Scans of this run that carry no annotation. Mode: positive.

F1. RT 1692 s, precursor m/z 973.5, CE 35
{"mass": [941.4,914.0,955.5,929.6,827.3,755.7,453.6,786.3,569.6,303.3,511.8,729.3,851.4,625.5],
 "ab": [999,341,341,328,240,223,213,210,166,152,151,135,128,105]}

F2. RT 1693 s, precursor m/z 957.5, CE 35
{"mass": [939.3,795.6,913.3,632.8,836.2,656.1,827.2,631.3,768.4,722.3,727.8,929.1,862.2,796.5],
 "ab": [999,514,442,391,363,307,291,277,231,225,222,219,218,210]}

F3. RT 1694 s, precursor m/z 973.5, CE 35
{"mass": [457.1,827.6,649.0,471.2,828.4,826.6,602.9,453.2,503.2,647.9,438.9,472.0,485.3,955.3],
 "ab": [999,631,518,355,347,331,302,263,260,256,235,208,193,182]}

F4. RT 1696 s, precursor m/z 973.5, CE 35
{"mass": [943.2,913.0,957.2,931.5,683.7,829.0,964.4,958.8,646.7,406.9,795.2,650.2,749.3,657.7],
 "ab": [999,647,568,456,431,426,419,412,351,297,268,232,229,220]}

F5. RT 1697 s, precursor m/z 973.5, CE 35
{"mass": [457.2,828.0,649.3,648.3,827.1,453.3,780.9,615.1,471.9,411.2,490.1,472.7,741.7,631.1],
 "ab": [999,415,334,315,283,231,214,202,186,171,158,156,147,135]}

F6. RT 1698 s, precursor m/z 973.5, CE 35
{"mass": [799.0,957.5,457.4,727.0,943.2,964.3,958.7,812.4,616.4,458.2,931.7,648.6,915.5,827.1],
 "ab": [999,558,556,372,334,334,331,267,263,239,238,233,211,183]}

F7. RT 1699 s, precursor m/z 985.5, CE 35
{"mass": [791.3,966.9,809.1,773.2,949.1,457.3,502.9,939.5,762.7,790.6,965.2,931.0,679.1,763.3],
 "ab": [999,855,794,642,508,387,355,304,276,240,214,200,197,189]}

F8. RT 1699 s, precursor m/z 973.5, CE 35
{"mass": [827.4,927.3,629.2,826.7,797.1,941.3,792.1,455.1,810.8,471.4,834.4,659.5,831.2,484.4],
 "ab": [999,930,637,529,516,474,395,358,356,328,280,267,266,262]}

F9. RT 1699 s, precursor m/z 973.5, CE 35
{"mass": [457.0,956.4,939.1,649.5,615.0,567.3,648.9,647.1,611.2,828.3,930.5,711.7,612.9,933.2],
 "ab": [999,795,638,568,427,426,398,386,280,273,272,265,258,233]}

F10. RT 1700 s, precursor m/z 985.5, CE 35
{"mass": [942.5,967.6,969.9,968.6,793.0,936.0,630.2,940.9,954.3,494.1,707.4,774.1,518.4,913.3],
 "ab": [999,162,159,156,137,127,125,120,114,107,105,90,87,83]}

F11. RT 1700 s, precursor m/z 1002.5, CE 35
{"mass": [825.4,826.5,983.9,548.6,982.5,984.5,613.3,867.5,836.3,618.4,659.3,877.3,557.1,547.3],
 "ab": [999,729,532,419,384,373,340,330,288,286,196,193,176,175]}

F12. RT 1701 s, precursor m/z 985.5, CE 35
{"mass": [791.1,808.9,773.1,967.1,762.8,503.1,949.1,457.3,679.0,727.2,615.1,755.1,465.1,661.0],
 "ab": [999,695,584,316,312,308,296,279,162,146,140,131,131,127]}

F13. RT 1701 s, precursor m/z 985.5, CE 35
{"mass": [968.3,970.4,953.9,809.5,942.7,941.8,569.7,969.6,825.0,922.0,837.6,967.3,830.6,866.3],
 "ab": [999,839,639,528,517,393,372,364,318,315,313,300,275,272]}

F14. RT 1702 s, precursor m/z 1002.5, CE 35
{"mass": [826.6,825.7,547.5,984.3,970.2,677.1,815.6,548.4,958.4,838.3,560.1,503.7,913.7,840.5],
 "ab": [999,785,427,368,346,328,289,267,221,218,204,203,199,196]}

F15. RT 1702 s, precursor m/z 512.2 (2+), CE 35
{"mass": [424.3,498.2,490.3,402.3,393.3,415.2,521.1,494.3,503.2,489.5,410.3,345.1,384.2,480.2],
 "ab": [999,443,428,348,248,195,149,144,127,126,120,115,89,80]}

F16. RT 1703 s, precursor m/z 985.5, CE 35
{"mass": [955.1,941.6,709.4,969.3,943.6,707.4,892.4,812.6,697.0,312.0,942.7,699.6,806.0,922.8],
 "ab": [999,825,812,799,750,494,292,288,278,274,268,261,252,241]}

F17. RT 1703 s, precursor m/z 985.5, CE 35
{"mass": [791.2,773.2,809.2,967.1,949.1,457.2,763.0,503.3,661.1,939.4,931.0,678.9,745.3,615.3],
 "ab": [999,562,405,365,341,335,226,204,198,187,173,172,160,134]}

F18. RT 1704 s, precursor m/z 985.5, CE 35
{"mass": [899.7,968.4,447.5,942.7,562.2,542.2,833.7,726.6,686.8,804.4,633.6,969.6,299.2,924.5],
 "ab": [999,982,771,556,509,460,440,434,414,408,393,391,382,331]}

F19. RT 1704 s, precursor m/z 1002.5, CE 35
{"mass": [826.3,984.4,966.4,957.8,825.3,517.4,970.4,982.3,983.6,754.2,641.9,548.4,733.3,457.5],
 "ab": [999,829,741,714,669,600,576,570,528,488,468,461,426,412]}

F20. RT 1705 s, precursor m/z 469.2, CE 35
{"mass": [451.1,379.0,394.9,220.9,425.5,361.1,413.0,377.2,433.3,460.3,423.4,164.9,325.3,231.1],
 "ab": [999,959,467,362,313,309,281,218,208,132,130,127,109,105]}

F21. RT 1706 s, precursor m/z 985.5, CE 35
{"mass": [791.2,773.3,457.3,967.1,939.4,949.0,809.2,763.1,503.1,966.4,772.6,790.5,921.0,679.2],
 "ab": [999,667,487,476,446,398,373,339,319,234,230,229,227,223]}

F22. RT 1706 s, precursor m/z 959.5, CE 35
{"mass": [941.0,915.6,941.8,597.5,457.5,633.2,871.5,895.9,768.7,813.4,853.6,731.5,922.7,927.3],
 "ab": [999,907,582,535,531,453,402,358,295,291,273,270,233,229]}

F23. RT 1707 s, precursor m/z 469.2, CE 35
{"mass": [451.3,378.9,221.0,425.3,450.7,460.1,395.0,361.0,412.9,433.4,437.5,405.2,325.3,164.9],
 "ab": [999,634,493,446,442,437,397,305,214,167,164,146,142,138]}

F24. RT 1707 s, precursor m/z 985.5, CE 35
{"mass": [822.7,863.2,941.4,801.6,572.7,731.1,955.1,900.4,874.2,691.5,942.1,968.5,950.0,516.1],
 "ab": [999,986,863,619,558,553,519,511,422,398,395,365,356,345]}

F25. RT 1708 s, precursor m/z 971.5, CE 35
{"mass": [953.5,777.8,956.3,926.9,874.3,927.7,740.7,779.2,935.4,837.9,505.7,853.2,647.6,401.2],
 "ab": [999,640,629,611,523,513,419,406,396,392,376,370,349,345]}

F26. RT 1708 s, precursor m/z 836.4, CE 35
{"mass": [461.1,479.0,443.2,303.1,336.9,319.1,496.9,354.4,356.9,339.1,355.1,791.4,584.8,296.9],
 "ab": [999,555,370,352,336,254,246,242,240,238,227,198,178,171]}

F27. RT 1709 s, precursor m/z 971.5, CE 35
{"mass": [956.1,927.4,953.0,809.2,470.3,885.5,849.8,825.4,842.4,881.3,773.0,793.4,714.6,905.6],
 "ab": [999,547,481,349,330,289,283,260,239,235,232,224,211,209]}

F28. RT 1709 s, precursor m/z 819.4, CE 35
{"mass": [775.6,467.3,801.6,774.9,657.5,591.4,431.3,752.8,745.3,757.1,571.2,717.6,789.7,560.9],
 "ab": [999,397,203,203,122,94,88,88,75,66,63,57,55,54]}

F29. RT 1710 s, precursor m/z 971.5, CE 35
{"mass": [928.4,927.7,936.7,956.7,943.4,941.5,771.3,816.0,585.2,690.8,708.4,497.6,649.4,656.7],
 "ab": [999,954,914,722,682,670,480,476,388,336,313,279,272,266]}

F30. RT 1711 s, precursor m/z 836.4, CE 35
{"mass": [461.0,479.1,443.1,355.1,319.1,303.0,339.0,337.0,425.0,297.0,496.9,484.1,478.5,357.0],
 "ab": [999,613,487,357,326,301,272,249,246,229,188,187,180,165]}

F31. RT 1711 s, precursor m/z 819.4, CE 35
{"mass": [775.5,801.3,467.2,631.3,787.3,591.3,657.3,773.7,568.7,733.2,809.7,756.5,730.4,509.2],
 "ab": [999,249,155,93,82,78,71,71,70,67,63,61,60,52]}

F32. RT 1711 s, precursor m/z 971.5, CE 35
{"mass": [927.5,953.4,781.2,917.5,885.5,709.5,499.1,939.5,453.0,686.9,503.4,473.1,911.3,315.0],
 "ab": [999,316,309,292,289,282,176,175,175,174,150,128,125,120]}

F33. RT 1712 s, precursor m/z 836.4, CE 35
{"mass": [462.0,478.9,818.8,336.9,461.0,355.1,442.8,484.1,340.3,793.5,480.2,444.1,550.5,819.7],
 "ab": [999,818,744,638,580,569,465,414,385,379,295,290,274,248]}

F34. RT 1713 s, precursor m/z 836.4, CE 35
{"mass": [461.2,479.0,303.1,442.9,319.2,354.9,792.5,791.5,339.0,818.5,357.1,336.7,484.3,321.0],
 "ab": [999,715,369,319,311,310,298,250,228,191,172,164,150,142]}

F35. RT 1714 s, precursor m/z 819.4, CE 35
{"mass": [775.4,801.2,787.5,733.4,591.5,804.6,349.5,613.3,528.9,603.3,642.3,751.6,665.2,539.5],
 "ab": [999,839,220,203,171,124,110,109,105,100,99,90,83,82]}

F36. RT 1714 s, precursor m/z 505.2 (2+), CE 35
{"mass": [447.3,374.2,213.2,417.3,345.1,272.0,373.4,254.1,329.9,185.0,483.3,241.0,327.9,487.3],
 "ab": [999,806,539,516,301,285,238,153,137,119,69,60,60,55]}

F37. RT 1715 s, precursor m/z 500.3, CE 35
{"mass": [307.0,409.2,465.0,427.1,325.0,482.8,375.1,392.9,289.2,391.1,163.0,426.3,482.0,464.4],
 "ab": [999,903,764,545,460,424,212,193,170,162,132,129,127,119]}

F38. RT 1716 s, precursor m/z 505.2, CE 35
{"mass": [447.3,374.1,417.3,213.1,272.0,345.1,373.4,254.2,185.1,330.1,240.9,327.9,486.7,329.5],
 "ab": [999,821,516,483,321,320,230,152,133,88,83,78,53,44]}

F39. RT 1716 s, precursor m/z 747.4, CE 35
{"mass": [701.3,439.3,575.4,421.4,393.3,655.2,729.3,467.2,375.4,683.3,395.4,423.4,657.3,643.2],
 "ab": [999,884,672,648,545,432,305,299,273,189,187,103,103,99]}

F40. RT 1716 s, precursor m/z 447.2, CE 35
{"mass": [389.2,316.1,214.1,287.1,359.3,213.2,315.3,345.3,271.8,298.1,196.1],
 "ab": [999,534,460,402,394,274,255,219,129,51,44]}

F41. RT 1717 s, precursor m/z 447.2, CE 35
{"mass": [389.2,316.0,214.2,359.2,287.1,315.3,213.1,345.2,272.1,298.1],
 "ab": [999,592,502,427,397,244,218,201,91,48]}

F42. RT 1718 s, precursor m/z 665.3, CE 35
{"mass": [633.2,541.3,632.2,542.2,540.5,401.2,601.3],
 "ab": [999,625,292,275,220,103,80]}

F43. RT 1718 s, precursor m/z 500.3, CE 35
{"mass": [307.0,409.1,465.2,426.9,325.0,483.0,289.0,482.3,471.8,393.0,391.0,434.1,375.2,408.5],
 "ab": [999,709,577,496,365,331,178,171,160,158,128,127,125,121]}

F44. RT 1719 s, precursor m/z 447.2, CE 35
{"mass": [389.3,316.1,214.1,287.1,359.2,213.3,315.4,345.2,272.0,298.1,196.1],
 "ab": [999,498,439,411,394,288,256,237,89,49,43]}

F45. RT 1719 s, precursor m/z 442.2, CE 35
{"mass": [351.9,249.0,351.0,250.1,248.2,369.9,277.0,369.1,318.0,276.0,247.1,355.1,425.8,230.7],
 "ab": [999,676,493,486,406,380,345,344,307,301,247,201,190,177]}

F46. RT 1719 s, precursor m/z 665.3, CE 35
{"mass": [633.3,541.3,632.5,542.2,540.5,601.2,401.2],
 "ab": [999,768,488,381,196,102,101]}

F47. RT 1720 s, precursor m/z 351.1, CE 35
{"mass": [333.1,201.0,247.1,143.1,229.0,342.0,335.1,307.2,231.0],
 "ab": [999,843,246,130,127,59,49,46,43]}

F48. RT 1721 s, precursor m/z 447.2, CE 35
{"mass": [389.2,316.0,214.2,359.1,287.1,213.2,315.3,345.2,272.1,297.9],
 "ab": [999,541,481,405,397,262,254,202,99,53]}

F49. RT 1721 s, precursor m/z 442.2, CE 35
{"mass": [352.1,351.2,249.1,250.1,370.0,276.0,277.0,247.1,355.2,368.9,248.2,318.1,425.9,201.1],
 "ab": [999,896,758,536,508,390,359,323,282,267,259,236,222,178]}

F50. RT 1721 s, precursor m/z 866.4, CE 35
{"mass": [469.3,834.4,538.6,594.2,693.2,779.3,849.6],
 "ab": [999,926,745,522,299,262,148]}

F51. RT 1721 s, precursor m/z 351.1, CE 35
{"mass": [333.1,201.1,247.1,143.1,229.1,265.1],
 "ab": [999,810,206,130,100,52]}

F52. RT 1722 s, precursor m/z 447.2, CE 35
{"mass": [389.2,316.1,214.1,287.1,359.2,213.2,315.3,345.3,271.8,298.1],
 "ab": [999,521,476,394,392,255,244,227,101,62]}

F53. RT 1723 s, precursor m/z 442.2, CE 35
{"mass": [352.0,350.9,249.0,370.0,250.0,318.1,276.0,277.0,368.9,247.0,248.0,425.1,316.8,355.2],
 "ab": [999,714,691,570,474,362,342,301,290,262,248,217,179,172]}

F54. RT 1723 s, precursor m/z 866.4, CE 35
{"mass": [704.7,736.3,561.6,258.1,457.7,822.4],
 "ab": [999,911,412,376,144,119]}

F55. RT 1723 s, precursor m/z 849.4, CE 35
{"mass": [663.9,831.7,343.1,321.2,449.5],
 "ab": [999,910,594,527,487]}

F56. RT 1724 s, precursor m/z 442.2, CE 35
{"mass": [350.8,249.0,368.9,276.0,317.2,247.0,275.3,230.9,354.1,294.0,424.6,333.1,248.3,201.1],
 "ab": [999,575,401,313,250,242,176,161,141,130,117,112,110,107]}

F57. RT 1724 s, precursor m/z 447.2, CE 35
{"mass": [389.2,214.1,316.1,359.2,287.1,345.3,315.3,213.1,272.1,297.9],
 "ab": [999,547,535,427,364,246,241,217,85,46]}

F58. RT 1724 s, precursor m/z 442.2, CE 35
{"mass": [352.1,351.0,249.1,370.0,250.1,276.2,277.0,248.3,355.2,317.3,247.1,318.1,275.5,368.8],
 "ab": [999,639,621,468,424,334,314,311,304,302,292,260,256,215]}

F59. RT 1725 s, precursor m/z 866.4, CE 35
{"mass": [820.5,689.6,667.6,848.3,749.5,593.0,397.4],
 "ab": [999,540,444,257,186,103,77]}

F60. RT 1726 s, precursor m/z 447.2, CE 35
{"mass": [389.2,214.1,316.1,359.2,287.1,315.3,213.1,345.2,272.2,298.0],
 "ab": [999,544,540,424,398,270,240,228,87,56]}

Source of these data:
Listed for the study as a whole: Medicago truncatula, blank sample
Mass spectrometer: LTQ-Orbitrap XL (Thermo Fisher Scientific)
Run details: tissue: shoot; organism: Medicago truncatula; treatment: 15N-labeled; cultivar: Jemalong A17
Dataset: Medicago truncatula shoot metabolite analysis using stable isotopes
